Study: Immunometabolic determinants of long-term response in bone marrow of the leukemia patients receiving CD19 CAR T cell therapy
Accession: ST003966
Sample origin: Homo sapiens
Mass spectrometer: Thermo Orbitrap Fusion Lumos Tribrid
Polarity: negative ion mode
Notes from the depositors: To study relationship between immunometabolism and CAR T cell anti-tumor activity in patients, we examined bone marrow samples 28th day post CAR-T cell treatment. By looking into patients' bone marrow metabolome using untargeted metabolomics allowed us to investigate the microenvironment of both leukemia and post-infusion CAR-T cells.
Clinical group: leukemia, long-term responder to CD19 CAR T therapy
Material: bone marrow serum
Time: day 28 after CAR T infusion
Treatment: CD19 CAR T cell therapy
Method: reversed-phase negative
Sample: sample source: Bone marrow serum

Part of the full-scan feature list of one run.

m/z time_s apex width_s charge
745.7357 430 6.9e5 3 2
255.1139 431 8.2e5 3 1
273.1244 431 8.1e5 4 1
203.0020 431 2.3e5 3 -
351.1109 432 1.1e6 3 2
544.2588 432 2.4e5 3 1
199.0976 432 2.3e5 7 -
315.0988 432 2.9e5 3 -
648.7019 433 1.2e6 3 2
644.1939 433 9.2e5 3 2
1258.4625 433 5.4e5 3 1
173.0819 433 4.4e5 4 -
636.7123 433 4.0e5 3 2
343.1399 433 3.6e5 3 -
655.1850 433 2.7e5 3 2
639.7197 433 8.3e5 3 2
647.7034 433 2.3e5 3 2
682.6963 433 2.2e5 13 -
464.3020 434 6.5e5 2 1
384.0471 434 6.3e5 3 -
589.2329 434 3.3e5 5 1
513.2344 434 3.0e5 3 -
309.5926 434 8.0e5 2 2
334.0923 436 2.3e5 3 -
385.1503 437 6.3e5 2 -
144.0455 437 3.4e5 3 -
351.1109 437 1.1e6 2 2
209.0795 437 6.9e5 2 -
618.1769 437 4.2e5 2 -
125.0972 437 2.9e5 3 -
445.1079 437 2.5e5 2 -
298.9844 438 2.3e5 3 -
273.1244 438 9.6e5 2 1
255.1139 438 7.6e5 3 1
317.1144 438 6.5e5 3 -
189.1132 438 2.0e5 3 -
675.1053 439 2.1e5 4 -
653.1706 440 1.2e6 3 1
684.1001 440 3.3e5 3 1
219.0274 440 1.1e6 2 1
341.9680 440 4.2e5 3 -
304.9784 440 3.6e5 3 -
280.9978 440 2.6e5 3 -
107.0502 441 4.2e5 4 -
598.3240 441 5.8e5 3 1
629.3551 441 2.2e5 2 -
439.1613 442 3.4e5 3 -
229.9967 442 1.3e6 2 -
269.1506 442 3.7e5 3 -
290.0882 442 2.7e5 6 -
450.0556 442 2.2e5 2 -
294.0555 443 1.3e6 3 1
437.1432 443 8.9e5 2 1
391.1375 443 5.2e5 2 -
514.0779 443 3.2e5 3 -
477.0885 443 2.3e5 2 -
541.2656 444 6.0e5 2 1
207.0121 444 4.3e5 4 -
705.7573 444 2.2e5 3 2
582.3288 445 2.0e5 3 -
331.1301 446 4.1e5 2 -
227.0926 446 3.8e5 3 -
349.6111 446 3.6e5 2 2
599.3377 446 5.6e5 2 1
473.1933 446 3.0e5 2 -
400.0423 446 2.2e5 2 -
255.1139 447 2.1e5 4 -
684.1001 448 4.6e5 5 1
675.1054 448 2.7e5 6 1
721.1576 448 2.2e5 6 -
437.1434 448 3.5e5 2 -
455.1564 448 3.3e5 4 -
622.3242 449 1.0e6 3 1
626.3552 449 3.6e5 3 -
151.0764 449 3.3e5 3 -
453.1770 449 2.4e5 2 -
617.2094 449 3.1e5 6 -
243.1238 449 2.7e5 3 -
138.0197 450 4.3e5 6 -
494.0423 450 4.0e5 3 -
355.1035 450 2.5e5 2 -
392.0671 451 7.5e5 4 1
539.2500 451 5.7e5 2 -
214.1448 451 5.1e5 3 -
382.0649 451 2.5e5 4 -
380.0670 451 2.2e5 4 -
327.0231 451 2.1e5 4 -
544.2587 451 2.0e5 3 -
624.3396 451 1.0e6 2 1
367.1397 451 7.5e5 3 -
543.2813 451 2.5e5 2 -
567.1176 451 2.1e5 2 -
703.2094 452 1.0e6 4 2
289.0752 452 5.9e5 3 -
629.3551 452 2.2e5 2 -
585.6837 452 2.5e5 3 2
740.2579 453 3.4e5 3 -
702.2619 453 2.3e5 3 -
739.2510 453 2.3e5 3 -
541.2657 453 2.9e5 2 -
730.3039 453 2.2e5 3 -
532.2893 454 6.7e5 2 -
627.7129 454 5.0e5 3 2
1300.4564 454 3.3e5 4 1
584.1954 454 2.3e5 3 2
656.3591 455 8.5e5 3 1
582.3287 455 3.4e5 3 -
462.1774 455 2.1e5 2 -
335.6495 456 8.5e5 4 2
331.1301 456 7.6e5 3 1
385.1690 456 4.1e5 5 1
226.9949 456 6.8e5 53 -
672.3068 456 3.2e5 4 1
162.9988 456 3.0e5 47 -
759.2884 456 2.6e5 4 1
483.1509 457 1.0e6 2 -
206.9885 457 4.5e5 13 -
525.2706 457 3.2e5 2 -
223.0976 457 2.2e5 3 -
246.0749 457 2.2e5 25 -
505.1467 457 4.8e5 2 -
544.2588 457 4.2e5 5 1
257.1395 457 3.5e5 9 -
622.3238 458 8.3e5 3 1
647.7101 459 7.6e5 4 2
1296.4248 459 3.6e5 4 1
703.2095 459 1.2e6 4 2
509.2391 460 4.1e5 3 -
196.9844 460 2.3e5 19 -
768.3813 460 9.2e5 2 1
171.1027 460 2.9e5 5 -
313.1196 460 2.8e5 5 -
501.0961 460 2.2e5 2 -
541.2655 462 1.3e6 3 1
168.9894 462 4.1e5 26 -
649.7253 462 3.7e5 4 -
223.0954 462 2.4e5 3 -
331.1300 463 7.2e5 4 1
539.2500 463 3.4e5 2 -
651.3868 463 8.3e5 3 -
505.1469 463 2.9e5 2 -
414.0582 463 2.7e5 2 -
219.8455 463 2.1e5 9 -
211.0000 464 5.3e5 18 -
464.3019 464 7.7e5 2 -
344.6546 465 8.6e5 7 -
159.1027 465 4.5e5 3 -
648.7160 465 3.8e5 4 2
213.1132 465 3.6e5 2 -
541.1012 465 3.1e5 2 -
562.2744 465 2.4e5 2 -
481.2445 465 2.3e5 3 -
143.0714 465 2.2e5 17 -
712.2988 465 2.1e5 7 -
350.0129 466 3.0e5 3 -
505.1331 466 2.3e5 2 -
662.3163 466 1.2e6 2 1
329.1143 466 2.0e5 4 -
714.3084 467 8.3e5 3 -
708.2921 467 7.8e5 3 -
686.2667 467 7.8e5 3 1
345.1560 467 4.9e5 5 -
713.2267 467 3.5e5 2 -
668.3034 467 3.3e5 2 -
193.0093 467 2.4e5 18 -
178.2967 467 6.6e5 5 -
571.1125 467 6.0e5 2 -
299.0160 467 4.5e5 38 -
156.0847 467 3.9e5 2 -
412.2104 467 3.3e5 3 -
223.0199 467 3.1e5 82 -
313.0318 467 2.1e5 48 -
151.0401 468 1.1e6 3 -
545.1254 468 1.1e6 3 -
545.0784 468 9.9e5 3 -
539.1084 468 9.6e5 3 -
582.3289 468 9.2e5 2 1
301.1059 468 8.8e5 3 -
964.2305 468 7.5e5 2 -
544.0445 468 6.7e5 2 1
107.0502 468 6.7e5 2 -
577.0619 468 6.4e5 3 -
113.7889 468 3.6e5 2 -
271.0209 468 3.0e5 36 -
504.0733 468 3.0e5 3 -
519.0795 468 2.9e5 2 -
729.3273 468 2.9e5 3 -
113.7913 468 2.6e5 2 -
331.1301 469 4.9e5 3 -
215.0019 469 4.8e5 5 -
629.3549 469 4.5e5 3 1
576.0553 469 4.5e5 2 -
175.0248 469 3.7e5 3 -
511.0758 469 3.3e5 3 -
535.0970 469 2.5e5 3 -
352.0574 469 3.4e5 3 -
532.2893 469 2.9e5 2 -
650.2271 469 2.2e5 4 -
131.0713 469 2.1e5 3 -
241.0105 470 9.8e5 37 -
